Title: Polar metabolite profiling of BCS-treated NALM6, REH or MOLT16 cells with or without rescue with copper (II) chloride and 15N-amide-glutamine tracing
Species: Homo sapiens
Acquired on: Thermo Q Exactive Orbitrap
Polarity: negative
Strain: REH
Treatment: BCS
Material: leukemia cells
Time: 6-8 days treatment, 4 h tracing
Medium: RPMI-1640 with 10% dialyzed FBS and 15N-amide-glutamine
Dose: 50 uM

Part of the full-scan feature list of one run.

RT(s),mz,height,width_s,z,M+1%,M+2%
549,390.999,3.7e5,6,-,-,-
549,273.000,3.2e5,4,-,-,-
549,363.057,2.5e5,10,-,-,-
549,458.082,2.5e5,4,-,-,-
549,321.014,2.3e5,6,-,-,-
549,386.042,2.2e5,7,-,-,-
551,457.091,1.4e5,17,-,-,-
551,217.047,2.1e6,10,-,-,-
551,379.052,1.5e6,10,1,7,-
551,147.064,8.6e5,10,-,-,-
551,350.050,6.4e5,6,-,-,-
551,367.070,6.2e5,6,-,-,-
551,290.089,3.9e5,4,-,-,-
551,432.024,3.6e5,10,-,-,-
551,230.068,3.5e5,4,-,-,-
551,264.073,3.3e5,4,-,-,-
552,369.004,3.3e5,14,1,16,-
552,126.005,1.8e6,15,-,-,-
552,392.065,5.8e5,42,-,-,-
552,496.096,3.9e5,4,-,-,-
552,455.161,3.6e5,6,-,-,-
553,393.080,3.6e5,12,1,13,-
554,322.022,1.6e6,12,1,7,3
554,456.087,1.1e6,16,-,-,-
554,374.053,1.1e6,4,-,-,-
554,351.080,8.2e5,14,-,-,-
555,354.065,1.1e6,4,-,-,-
555,83.014,1.1e6,16,-,-,-
555,365.037,9.1e5,13,-,-,-
555,117.010,8.7e5,6,-,-,-
555,302.036,7.9e5,10,-,-,-
555,303.466,6.3e5,16,-,-,-
555,260.993,4.5e5,4,-,-,-
557,131.037,1.8e6,9,-,-,-
557,310.079,5.1e5,4,-,-,-
557,293.176,5.0e5,4,-,-,-
558,406.009,2.2e6,34,1,32,-
558,570.998,1.0e6,25,-,-,-
558,231.063,8.2e5,10,-,-,-
560,353.993,6.9e5,16,-,-,-
560,103.004,6.3e5,6,-,-,-
560,335.043,5.9e5,4,-,-,-
560,454.158,5.9e5,16,-,-,-
560,259.985,5.3e5,7,-,-,-
561,607.940,1.2e6,23,-,-,-
561,359.067,1.8e5,26,-,-,-
561,609.936,1.7e5,23,-,-,-
561,253.003,1.4e6,23,-,-,-
561,157.015,1.2e6,23,-,-,-
561,146.019,8.6e5,6,-,-,-
561,382.064,6.0e5,7,-,-,-
561,351.036,5.8e5,19,-,-,-
561,262.057,5.1e5,4,-,-,-
561,375.015,4.9e5,16,-,-,-
561,351.231,4.7e5,4,-,-,-
561,373.057,4.7e5,4,-,-,-
562,375.003,2.0e6,14,-,-,-
562,83.014,1.7e6,20,-,-,-
562,131.048,1.4e6,16,-,-,-
562,535.076,9.7e5,20,-,-,-
562,393.014,8.5e5,22,-,-,-
562,608.943,6.7e5,14,-,-,-
562,333.068,6.0e5,56,-,-,-
562,682.130,5.2e5,10,1,16,-
562,394.063,4.9e5,4,-,-,-
564,423.080,1.9e5,16,-,-,-
564,549.060,5.7e5,20,-,-,-
564,235.047,5.0e5,4,-,-,-
564,322.050,4.1e5,4,-,-,-
564,346.062,3.9e5,4,-,-,-
564,382.985,3.7e5,4,-,-,-
565,529.088,1.7e5,20,-,-,-
565,459.089,1.6e5,13,-,-,-
565,188.057,1.5e6,9,-,-,-
565,88.012,9.6e5,19,-,-,-
565,437.021,8.1e5,17,-,-,-
565,234.993,7.5e5,19,-,-,-
565,72.993,6.8e5,9,-,-,-
565,449.076,4.1e5,10,-,-,-
565,472.056,4.1e5,4,-,-,-
565,265.020,4.0e5,4,-,-,-
567,432.062,2.2e5,16,-,-,-
567,431.095,1.5e5,20,-,-,-
567,272.089,1.7e6,67,-,-,-
567,389.014,1.2e6,25,-,-,-
567,341.110,3.8e5,4,-,-,-
567,543.063,3.6e5,7,-,-,-
568,327.048,2.2e6,12,-,-,-
568,351.042,1.7e6,4,-,-,-
568,161.047,1.1e6,12,-,-,-
568,337.090,6.7e5,13,1,7,-
568,254.992,5.2e5,7,-,-,-
568,139.005,4.6e5,9,-,-,-
568,391.089,4.3e5,22,-,-,-
568,321.084,3.2e5,4,-,-,-
568,503.080,3.2e5,10,1,22,-
568,534.961,2.9e5,4,-,-,-
569,349.042,8.3e5,32,-,-,-
570,345.058,1.8e6,16,-,-,-
570,291.073,9.4e5,5,-,-,-
